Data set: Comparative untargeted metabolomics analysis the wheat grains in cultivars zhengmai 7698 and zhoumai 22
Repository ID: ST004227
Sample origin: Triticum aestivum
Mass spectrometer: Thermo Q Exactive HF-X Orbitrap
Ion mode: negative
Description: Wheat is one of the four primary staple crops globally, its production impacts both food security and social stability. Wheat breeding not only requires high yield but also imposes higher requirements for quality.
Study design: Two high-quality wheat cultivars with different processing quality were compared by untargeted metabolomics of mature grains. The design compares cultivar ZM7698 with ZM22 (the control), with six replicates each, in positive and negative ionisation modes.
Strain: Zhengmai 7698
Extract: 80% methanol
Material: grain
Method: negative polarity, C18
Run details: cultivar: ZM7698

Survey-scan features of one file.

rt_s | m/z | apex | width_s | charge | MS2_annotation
602 | 112.9845 | 5.3e7 | 2 | - |
604 | 597.3049 | 1.4e7 | 6 | 1 |
610 | 112.9844 | 5.9e7 | 20 | - |
610 | 738.5088 | 5.4e7 | 17 | 1 |
612 | 509.2885 | 2.3e7 | 7 | 1 |
613 | 588.8980 | 2.8e7 | 17 | - |
613 | 489.2777 | 1.8e7 | 6 | 1 |
613 | 656.8856 | 1.6e7 | 17 | - |
613 | 724.8733 | 1.1e7 | 16 | - |
614 | 621.4376 | 2.0e7 | 9 | 1 |
614 | 283.1105 | 1.3e7 | 6 | 1 |
616 | 520.9103 | 3.3e7 | 17 | - |
619 | 499.3642 | 1.2e7 | 5 | 1 |
619 | 859.5349 | 1.1e7 | 31 | 1 | C45H81O13P [M-H]-
619 | 299.2591 | 1.1e7 | 5 | 1 |
621 | 527.1826 | 1.9e7 | 8 | 1 |
621 | 595.1699 | 1.1e7 | 9 | 1 |
622 | 419.3531 | 1.1e7 | 5 | 1 |
622 | 391.2082 | 2.9e7 | 6 | 1 |
622 | 459.1956 | 2.5e7 | 6 | 1 |
622 | 601.4430 | 1.4e7 | 5 | 1 |
622 | 669.4293 | 1.1e7 | 5 | 1 |
623 | 255.2329 | 2.5e8 | 5 | 1 |
623 | 323.2203 | 1.4e8 | 6 | 1 |
623 | 533.4553 | 3.2e7 | 5 | 1 |
623 | 737.4178 | 9.3e6 | 6 | 1 |
623 | 431.3894 | 6.0e7 | 9 | 1 |
624 | 115.9195 | 1.1e7 | 9 | - |
624 | 345.2798 | 8.7e6 | 5 | 1 |
625 | 391.2255 | 3.4e7 | 8 | 1 |
626 | 833.5194 | 9.9e7 | 39 | 1 | PI 34:2, C43H79O13P [M-H]-
627 | 112.9844 | 5.8e7 | 7 | - |
628 | 835.5318 | 3.0e7 | 35 | - |
628 | 355.3218 | 1.1e7 | 5 | 1 |
629 | 831.5038 | 1.6e7 | 27 | - | PI 34:3, C43H77O13P [M-H]-
629 | 901.5067 | 9.9e6 | 16 | - |
630 | 473.2827 | 1.2e8 | 6 | 1 |
630 | 115.9195 | 1.4e7 | 14 | - |
630 | 112.9844 | 5.8e7 | 2 | - |
631 | 741.5276 | 1.1e7 | 16 | - |
631 | 165.0400 | 1.5e7 | 6 | 1 |
631 | 149.0086 | 8.9e6 | 6 | - |
633 | 568.3621 | 1.0e7 | 7 | 1 |
634 | 836.5367 | 1.1e7 | 34 | 1 |
635 | 281.2486 | 1.5e8 | 9 | 1 |
635 | 349.2360 | 6.4e7 | 5 | 1 |
635 | 417.2235 | 1.8e7 | 5 | 1 |
635 | 485.2110 | 1.7e7 | 5 | 1 |
635 | 553.1986 | 1.6e7 | 5 | 1 |
635 | 621.1860 | 1.0e7 | 6 | 1 |
637 | 824.5457 | 1.4e7 | 17 | 1 |
639 | 112.9844 | 5.7e7 | 10 | - |
640 | 415.3219 | 1.9e7 | 5 | 1 |
641 | 403.3066 | 6.4e7 | 5 | 1 |
641 | 269.2487 | 1.1e7 | 4 | 1 |
642 | 110.9746 | 2.8e7 | 11 | 1 |
642 | 115.9195 | 1.4e7 | 4 | - |
642 | 716.5688 | 9.2e6 | 9 | 1 |
649 | 806.4961 | 1.5e7 | 21 | 1 |
649 | 112.9845 | 5.3e7 | 4 | - |
653 | 130.9431 | 8.6e6 | 18 | - |
654 | 112.9844 | 6.3e7 | 6 | 1 |
655 | 180.9723 | 2.5e7 | 111 | - |
656 | 403.3581 | 4.5e8 | 5 | 1 |
656 | 738.5089 | 2.8e8 | 16 | 1 |
656 | 316.9478 | 8.1e7 | 60 | 1 |
656 | 112.9844 | 6.7e7 | 6 | 1 |
656 | 745.5030 | 6.4e7 | 6 | 1 | PG 34:2, C40H75O10P [M-H]-
656 | 384.9354 | 5.5e7 | 58 | 1 |
656 | 588.8980 | 4.0e7 | 43 | - |
656 | 1000.7377 | 1.9e7 | 7 | 1 |
656 | 695.4662 | 1.8e7 | 8 | 1 | PA 36:4, C39H69O8P [M-H]-
656 | 743.4876 | 1.3e7 | 6 | 1 |
656 | 792.8606 | 1.2e7 | 36 | - |
656 | 449.3637 | 5.2e7 | 5 | 1 |
656 | 459.4208 | 2.6e7 | 6 | 1 |
656 | 130.9431 | 1.2e7 | 51 | - |
656 | 807.7241 | 8.9e6 | 5 | 1 |
657 | 115.9195 | 2.2e7 | 18 | - |
658 | 248.9603 | 6.5e7 | 109 | 1 |
658 | 452.9229 | 5.0e7 | 56 | 1 |
658 | 520.9103 | 4.5e7 | 44 | - |
658 | 656.8856 | 2.6e7 | 41 | 1 |
658 | 724.8733 | 1.8e7 | 40 | 1 |
658 | 116.9274 | 1.5e7 | 70 | - |
661 | 425.3062 | 1.0e7 | 5 | 1 |
663 | 347.2955 | 1.9e7 | 5 | 1 |
664 | 961.6110 | 2.1e7 | 7 | 1 |
664 | 915.6057 | 1.1e7 | 8 | 1 |
665 | 112.9844 | 5.6e7 | 6 | - |
666 | 223.0280 | 1.6e7 | 8 | - |
666 | 712.5376 | 3.3e7 | 7 | 1 |
666 | 758.5428 | 1.3e7 | 7 | 1 |
667 | 857.5192 | 1.4e7 | 40 | 1 | PI 36:4, C45H79O13P [M-H]-
670 | 327.2905 | 2.4e7 | 5 | 1 |
670 | 383.3532 | 1.8e7 | 7 | 1 |
670 | 983.5953 | 8.5e6 | 7 | 1 |
672 | 112.9844 | 5.4e7 | 4 | - |
673 | 823.5587 | 6.3e7 | 8 | 1 |
673 | 373.3113 | 2.8e7 | 5 | 1 |
